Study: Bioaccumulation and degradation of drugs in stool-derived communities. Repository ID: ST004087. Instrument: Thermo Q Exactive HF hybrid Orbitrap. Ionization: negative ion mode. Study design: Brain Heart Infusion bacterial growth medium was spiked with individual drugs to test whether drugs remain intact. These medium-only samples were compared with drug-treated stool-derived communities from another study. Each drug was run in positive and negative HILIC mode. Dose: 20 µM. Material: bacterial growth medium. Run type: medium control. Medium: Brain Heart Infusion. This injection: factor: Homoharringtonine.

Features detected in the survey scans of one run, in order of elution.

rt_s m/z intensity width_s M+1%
81 380.146 5.1e5 6 19
81 329.014 4.6e5 7 16
81 252.737 3.6e5 8 -
81 204.791 2.5e5 10 -
81 335.110 2.0e5 5 -
81 285.708 1.9e5 8 -
81 329.658 1.8e5 6 -
81 208.786 1.7e5 11 -
81 182.824 1.5e5 8 -
81 375.605 1.4e5 6 -
81 116.920 1.4e5 18 -
81 281.998 1.3e5 11 -
81 283.978 5.8e5 5 -
81 285.976 5.8e5 5 -
81 250.057 5.3e5 8 -
81 250.739 5.2e5 8 -
81 294.689 5.1e5 6 -
81 204.051 5.0e5 8 -
81 296.687 4.6e5 6 -
81 199.108 3.2e5 12 -
81 197.093 3.1e5 13 -
81 145.050 2.6e5 24 -
81 140.985 2.3e5 31 -
81 292.691 1.8e5 6 -
81 287.705 1.7e5 8 -
81 331.655 1.7e5 5 -
81 243.064 1.4e5 9 -
81 341.136 1.3e5 9 -
81 377.603 1.2e5 7 -
82 297.028 2.3e5 6 -
82 133.043 1.9e5 6 -
82 241.758 1.6e5 8 -
82 507.165 1.6e5 7 -
82 343.014 1.5e5 3 -
82 171.041 6.5e5 5 -
82 289.012 2.0e5 10 -
82 341.016 1.7e5 8 -
83 241.002 4.9e5 4 -
83 114.019 3.6e5 9 -
83 285.065 3.3e5 9 -
83 505.167 2.3e5 4 -
83 254.096 2.2e5 8 -
83 215.067 1.4e5 12 -
83 283.996 1.4e5 4 -
83 290.015 1.3e5 2 -
83 292.013 1.3e5 3 -
83 239.004 4.6e5 4 -
83 477.199 4.3e5 10 30
83 273.071 2.5e5 6 -
83 305.014 2.3e5 4 -
83 273.109 2.0e5 16 -
83 337.004 1.6e5 2 -
83 476.187 1.5e5 3 -
83 89.009 1.5e5 5 -
84 219.077 7.6e5 9 14
84 177.040 4.9e5 12 -
84 296.097 4.3e5 8 -
84 356.147 2.9e5 4 -
84 307.012 1.9e5 3 -
84 409.173 1.3e5 4 -
84 243.099 1.1e6 9 -
84 453.200 6.9e5 5 -
84 202.018 3.5e5 8 -
84 181.098 3.0e5 5 -
84 474.246 1.8e5 6 -
84 263.062 1.4e5 7 -
84 317.007 1.2e5 21 -
84 61.987 7.8e5 5 -
84 475.184 4.9e5 4 -
84 487.184 3.6e5 4 50
84 240.028 3.3e5 8 -
84 332.021 2.7e5 7 -
84 142.050 2.7e5 11 -
84 325.013 2.5e5 7 -
84 138.019 2.1e5 15 -
84 383.146 2.0e5 6 -
84 361.162 1.9e5 7 -
84 165.066 1.9e5 6 -
84 283.021 1.2e5 13 -
85 451.184 1.1e6 4 24
85 201.088 5.2e5 9 -
85 267.109 5.1e5 8 -
85 385.173 3.9e5 4 -
85 387.189 3.8e5 5 -
85 247.044 3.4e5 13 -
85 262.039 3.3e5 7 -
85 489.200 3.0e5 5 -
85 511.183 2.6e5 5 -
85 293.076 2.6e5 5 -
85 71.013 2.4e5 13 -
85 406.162 2.2e5 6 -
85 196.061 1.7e5 10 -
85 247.076 1.4e5 7 -
85 425.241 1.0e6 10 22
85 293.136 6.3e5 5 -
85 382.162 5.4e5 5 -
85 338.110 3.0e5 6 -
85 359.146 3.0e5 5 -
85 432.163 2.7e5 7 -
85 430.147 2.4e5 5 -
85 303.083 2.2e5 7 -
85 454.203 1.9e5 5 -
85 227.039 1.9e5 7 -
85 287.995 1.7e5 9 -
85 395.146 1.6e5 8 -
85 275.095 1.5e5 7 -
85 238.049 1.4e5 6 -
85 361.126 1.4e5 7 -
85 271.094 1.4e5 5 -
85 244.102 1.3e5 7 -
85 267.010 1.2e5 23 -
86 125.046 7.4e5 2 -
86 167.001 3.3e5 8 -
86 436.184 3.0e5 5 28
86 316.151 2.7e5 5 -
86 157.061 1.5e5 10 -
86 337.030 1.5e5 13 -
86 336.130 1.4e5 8 -
86 344.146 1.3e5 10 -
86 99.044 1.3e5 12 -
86 314.115 1.2e6 6 27
86 144.923 6.0e5 30 -
86 159.046 5.9e5 13 -
86 182.996 5.3e5 10 -
86 257.078 2.3e5 6 -
86 226.085 2.3e5 5 -
86 227.164 1.7e5 3 -
86 301.012 1.5e5 11 -
86 418.162 1.3e5 5 -
86 427.184 1.2e5 5 -
86 322.151 1.2e5 5 -
87 411.225 6.2e5 10 26
87 270.099 3.2e5 5 -
87 290.125 2.3e5 7 -
87 96.008 2.2e5 6 -
87 438.200 1.8e5 4 -
87 293.055 1.5e5 5 -
87 133.482 1.3e5 6 -
87 132.619 1.2e5 6 -
87 313.141 3.4e5 5 -
87 202.072 2.5e5 11 -
87 384.178 1.7e5 6 -
87 270.060 1.5e5 2 -
87 215.973 2.4e5 10 -
87 388.188 2.3e5 8 -
87 391.136 1.8e5 4 -
87 126.066 1.7e5 7 -
88 367.163 3.1e5 5 -
88 246.065 2.5e5 7 -
88 182.057 1.8e5 5 -
88 160.841 1.6e5 11 -
88 333.018 1.5e5 13 -
88 274.130 1.5e5 8 -
88 232.975 2.3e5 11 -
88 162.048 1.9e5 11 -
88 408.145 1.7e5 5 -
88 201.038 1.4e5 8 -
89 125.046 9.2e5 5 -
89 410.161 2.2e5 5 -
89 213.088 1.9e5 8 -
89 158.050 1.7e5 11 -
89 198.077 1.7e5 13 -
89 311.169 1.5e5 10 -
89 298.104 1.5e5 5 -
89 207.008 1.3e5 12 -
89 246.088 5.5e5 6 -
89 222.974 4.4e5 12 -
89 218.026 2.5e5 6 -
89 203.082 2.1e5 6 -
89 339.123 1.8e5 5 -
89 350.147 1.3e5 6 -
89 321.018 1.2e5 10 -
90 176.082 2.8e5 9 -
90 369.130 2.7e5 4 -
90 133.060 1.9e5 13 -
90 256.838 1.8e5 14 -
90 325.185 1.3e5 17 -
90 263.071 1.1e6 15 13
90 333.083 2.8e5 8 -
90 380.114 1.3e5 4 -
91 248.033 6.7e5 4 12
91 346.115 4.9e5 4 -
91 152.035 2.8e5 5 -
91 162.838 1.6e5 10 -
91 153.066 1.3e5 10 -
91 326.050 4.9e5 5 -
92 258.062 4.0e5 5 -
92 209.066 1.5e5 16 -
92 179.034 1.8e5 16 -
92 196.072 5.3e5 7 -
92 316.107 5.0e5 7 -
92 310.120 4.5e5 5 -
92 248.024 4.3e5 7 -
92 454.183 4.1e5 6 20
92 270.066 4.0e5 7 -
92 245.045 2.1e5 6 -
92 296.042 1.7e5 6 -
92 300.073 1.7e5 5 -
93 235.926 1.6e5 35 -
93 137.035 1.3e5 8 -
